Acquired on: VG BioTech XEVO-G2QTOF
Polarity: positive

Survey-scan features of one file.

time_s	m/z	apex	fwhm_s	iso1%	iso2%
365	617.291	1.4e2	6	-	-
365	135.117	1.3e2	8	-	-
366	630.268	3.5e2	2	-	-
366	603.350	3.4e2	2	-	-
366	640.221	3.0e2	6	-	-
366	765.413	2.4e2	2	-	-
366	1082.887	2.1e2	2	-	-
366	526.236	1.6e2	2	-	-
366	661.162	1.6e2	6	-	-
366	605.183	1.3e2	4	-	-
366	449.102	2.0e2	4	-	-
366	203.176	1.4e2	6	-	-
367	496.230	1.7e2	3	-	-
367	437.233	1.4e2	2	-	-
367	203.181	1.2e2	4	-	-
367	538.208	4.4e2	4	-	-
367	646.262	3.3e2	5	-	-
367	525.269	1.4e2	2	-	-
367	158.003	1.4e2	4	-	-
367	574.246	3.0e2	4	-	-
367	449.112	2.9e2	6	-	-
367	616.313	2.5e2	5	-	-
367	602.275	2.2e2	2	-	-
367	635.308	2.2e2	5	54	-
369	560.288	3.2e2	5	-	-
369	648.214	2.3e2	6	-	-
369	522.196	1.7e2	6	-	-
369	1082.738	1.6e2	4	-	-
369	1082.471	1.6e2	10	-	-
369	184.985	1.5e2	13	-	-
369	251.139	1.3e2	6	-	-
370	625.254	4.7e2	5	-	-
370	532.252	3.3e2	3	-	-
370	553.191	3.1e2	3	-	-
370	648.228	1.4e2	4	-	-
370	553.175	2.6e2	5	-	-
370	585.173	2.5e2	4	49	-
370	153.128	1.9e2	6	-	-
370	521.215	1.5e2	6	-	-
370	617.280	1.4e2	4	-	-
370	626.271	1.3e2	5	-	-
370	603.193	3.3e2	4	-	-
370	687.282	3.3e2	3	-	-
370	635.330	1.8e2	6	-	-
370	293.211	1.3e2	7	-	-
371	453.263	4.4e2	7	-	-
371	687.258	3.4e2	3	-	-
371	442.308	2.4e2	3	-	-
371	610.158	1.6e2	2	-	-
371	726.206	1.3e2	3	-	-
371	169.122	1.1e2	6	-	-
371	449.119	1.1e2	4	-	-
371	459.310	5.0e2	3	30	-
371	493.174	3.4e2	2	-	-
371	574.255	2.8e2	6	-	-
371	405.276	2.6e2	5	-	-
371	494.182	2.1e2	4	-	-
371	513.208	1.7e2	9	-	-
371	407.289	1.1e2	2	-	-
372	400.355	2.2e2	5	-	-
372	481.188	2.0e2	2	-	-
372	110.019	1.7e2	3	-	-
372	133.100	1.5e2	6	-	-
372	618.290	1.4e2	9	-	-
372	621.360	1.4e2	3	-	-
372	295.222	1.2e2	3	-	-
372	616.280	3.7e2	3	-	-
372	559.226	3.6e2	4	-	-
372	567.166	3.3e2	2	-	-
372	465.224	2.8e2	4	-	-
372	169.976	2.0e2	3	-	-
372	127.038	2.0e2	5	-	-
372	301.217	1.8e2	2	-	-
372	617.292	1.7e2	3	-	-
372	424.289	1.4e2	4	-	-
372	443.318	1.3e2	2	-	-
372	575.270	1.1e2	2	-	-
373	639.191	4.3e2	3	-	-
373	546.229	3.7e2	3	-	-
373	513.192	2.0e2	2	-	-
373	559.203	1.8e2	5	-	-
373	153.130	1.6e2	3	-	-
373	620.322	1.3e2	4	-	-
373	128.951	1.3e2	18	-	-
373	690.223	4.5e2	5	-	-
373	671.351	2.5e2	3	-	-
373	454.277	1.3e2	2	-	-
373	616.301	3.8e2	2	-	-
373	689.363	2.3e2	4	-	-
373	523.205	1.9e2	6	-	-
373	184.987	1.6e2	3	-	-
373	186.953	1.4e2	13	-	-
373	527.206	1.3e2	6	-	-
374	691.235	5.1e2	3	-	-
374	717.276	1.9e2	2	-	-
374	171.992	1.2e2	6	-	-
374	1254.370	1.2e2	2	-	-
375	386.086	3.8e2	3	66	-
375	719.287	3.5e2	3	-	-
375	539.204	3.1e2	2	-	-
